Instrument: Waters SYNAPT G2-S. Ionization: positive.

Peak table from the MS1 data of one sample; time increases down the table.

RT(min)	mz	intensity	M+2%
18.79	551.889	5.5e2	-
18.79	550.332	4.3e2	-
18.79	428.781	3.3e2	-
18.79	335.282	3.1e2	-
18.79	397.301	4.3e2	-
18.79	663.448	3.4e2	-
18.80	373.251	4.6e2	-
18.80	589.382	3.3e2	-
18.80	351.198	4.8e2	-
18.80	379.306	3.1e2	-
18.80	317.200	4.6e2	-
18.80	283.264	4.2e2	-
18.80	559.387	4.1e2	-
18.81	588.380	5.1e2	-
18.81	426.078	4.0e2	-
18.81	283.050	4.8e2	-
18.81	431.279	3.0e2	-
18.82	98.962	3.8e2	-
18.82	530.381	3.8e2	-
18.83	545.355	4.0e2	-
18.83	645.535	3.8e2	-
18.83	396.263	3.5e2	-
18.83	488.352	3.2e2	-
18.84	341.273	6.0e2	-
18.84	636.296	3.8e2	-
18.84	279.095	3.5e2	-
18.84	382.304	3.0e2	-
18.84	352.062	5.9e2	-
18.84	159.970	3.0e2	-
18.85	381.802	5.7e2	-
18.85	530.386	3.0e2	-
18.85	550.324	5.9e2	-
18.85	507.326	5.8e2	-
18.86	297.047	4.2e2	-
18.86	645.539	3.2e2	-
18.86	657.222	3.1e2	-
18.86	443.813	3.0e2	-
18.86	353.351	6.1e2	-
18.86	294.217	4.3e2	-
18.86	372.103	3.7e2	-
18.87	382.297	3.4e2	-
18.87	564.334	3.0e2	-
18.87	427.407	4.9e2	-
18.87	503.321	3.3e2	-
18.88	564.349	5.6e2	-
18.88	415.037	5.5e2	-
18.88	332.228	5.1e2	-
18.88	519.320	4.8e2	-
18.88	410.792	5.5e2	-
18.88	303.739	3.9e2	-
18.88	435.236	3.1e2	-
18.89	404.810	3.5e2	-
18.89	459.318	3.4e2	-
18.89	382.290	6.0e2	-
18.89	434.243	5.6e2	-
18.89	397.298	4.4e2	-
18.93	388.755	3.7e2	-
18.93	744.507	3.2e2	-
18.93	338.969	5.4e2	-
18.93	559.385	3.8e2	-
18.93	466.311	3.6e2	-
18.93	536.878	3.5e2	-
18.93	491.325	3.4e2	-
18.93	242.285	5.2e2	-
18.93	451.347	3.4e2	-
18.94	434.233	3.9e2	-
18.94	307.313	3.8e2	-
18.94	519.315	3.0e2	-
18.94	433.256	6.0e2	-
18.94	367.927	3.3e2	-
18.95	445.120	3.1e2	-
18.96	645.533	3.2e2	-
18.96	563.428	3.6e2	-
18.96	479.268	4.5e2	-
18.96	481.323	4.4e2	-
18.96	373.100	3.1e2	-
18.97	370.297	4.6e2	-
18.97	657.215	4.4e2	-
18.97	279.092	4.0e2	-
18.97	281.296	3.2e2	-
18.97	297.044	3.1e2	-
18.97	636.298	5.2e2	-
18.97	485.112	4.1e2	-
18.97	444.348	3.3e2	-
18.98	530.380	3.0e2	-
18.98	274.938	3.0e2	-
18.98	159.970	3.2e2	-
18.98	407.223	4.8e2	-
18.98	445.121	3.5e2	-
18.98	506.849	3.4e2	-
18.98	552.383	3.4e2	-
18.98	396.260	3.4e2	-
18.99	434.237	5.9e2	-
18.99	338.966	5.4e2	-
18.99	363.286	3.9e2	-
18.99	254.167	3.4e2	-
19.00	403.141	3.1e2	-
19.00	589.378	3.1e2	-
19.00	588.382	4.3e2	-
19.00	336.346	3.4e2	-
19.01	370.293	6.0e2	-
19.01	395.105	5.2e2	-
19.01	559.887	4.3e2	-
19.01	382.291	4.2e2	-
19.01	444.352	3.9e2	-
19.01	564.337	4.2e2	-
19.01	424.390	4.1e2	-
19.01	433.261	4.0e2	-
19.01	453.425	3.4e2	-
19.01	549.328	3.7e2	-
19.01	441.308	3.5e2	-
19.02	588.376	4.0e2	-
19.02	528.877	3.4e2	-
19.02	415.039	4.7e2	-
19.02	425.302	3.4e2	-
19.02	507.341	3.0e2	-
19.02	427.297	3.2e2	-
19.02	451.821	3.1e2	-
19.03	332.228	4.8e2	-
19.03	294.219	4.6e2	-
19.03	282.051	3.8e2	-
19.03	254.163	3.0e2	-
19.04	559.383	6.1e2	-
19.04	337.356	4.9e2	-
19.04	485.114	4.0e2	-
19.04	454.441	3.4e2	-
19.04	404.305	4.9e2	-
19.04	452.819	4.9e2	-
19.04	562.313	3.4e2	-
19.04	544.846	3.0e2	-
19.05	636.302	4.1e2	-
19.06	549.333	4.9e2	-
19.06	434.242	5.4e2	-
19.06	407.221	4.8e2	-
19.06	329.251	4.8e2	-
19.06	466.817	4.5e2	-
19.06	357.069	3.3e2	-
19.06	503.318	3.1e2	-
19.06	395.108	3.0e2	-
19.07	444.349	3.8e2	-
19.07	353.357	5.2e2	-
19.07	564.351	4.3e2	-
19.07	453.424	4.2e2	-
19.08	636.296	4.0e2	-
19.08	413.321	3.4e2	-
19.08	213.161	3.0e2	-
19.08	310.329	3.0e2	-
19.09	395.104	5.4e2	-
19.09	394.109	5.3e2	-
19.09	507.325	4.5e2	-
19.09	434.250	3.9e2	-
19.10	427.074	3.1e2	-
19.10	381.804	5.1e2	-
19.10	528.884	4.0e2	-
19.10	270.317	3.0e2	-
19.10	475.247	3.8e2	-
19.11	372.102	4.7e2	-
19.11	637.448	3.3e2	-
19.11	559.390	3.8e2	-
19.11	544.381	3.7e2	-
19.13	397.301	5.0e2	-
19.13	636.302	4.4e2	-
19.14	303.740	3.1e2	-
19.16	294.219	4.1e2	-
19.17	279.094	5.2e2	-
19.17	581.155	3.4e2	-
19.17	434.239	5.5e2	-
19.17	550.315	5.3e2	-
19.17	551.891	4.1e2	-
19.17	433.256	5.9e2	-
19.17	549.257	3.9e2	-
19.17	488.354	3.2e2	-
19.18	607.307	4.0e2	-
19.18	491.327	3.1e2	-
19.19	170.131	3.8e2	-
19.19	381.802	5.8e2	-
19.19	427.413	3.6e2	-
19.19	634.389	3.2e2	-
19.20	657.216	4.9e2	-
19.20	307.311	3.3e2	-
19.20	191.056	3.3e2	-
19.20	367.926	3.2e2	-
19.20	372.103	4.4e2	-
19.20	564.334	4.4e2	-
19.20	407.225	4.0e2	-
19.20	404.808	3.6e2	-
19.21	373.101	3.1e2	-
19.21	297.046	3.4e2	-
19.21	281.295	3.3e2	-
19.22	503.325	4.3e2	-
19.23	563.426	4.3e2	-
19.23	551.885	4.0e2	-
19.23	564.352	3.9e2	-
19.23	407.220	4.4e2	-
19.23	434.235	4.4e2	-
19.23	426.076	3.6e2	-
19.23	467.320	3.5e2	-
19.23	546.350	3.1e2	-
19.24	374.254	4.8e2	-
19.24	370.294	4.1e2	-
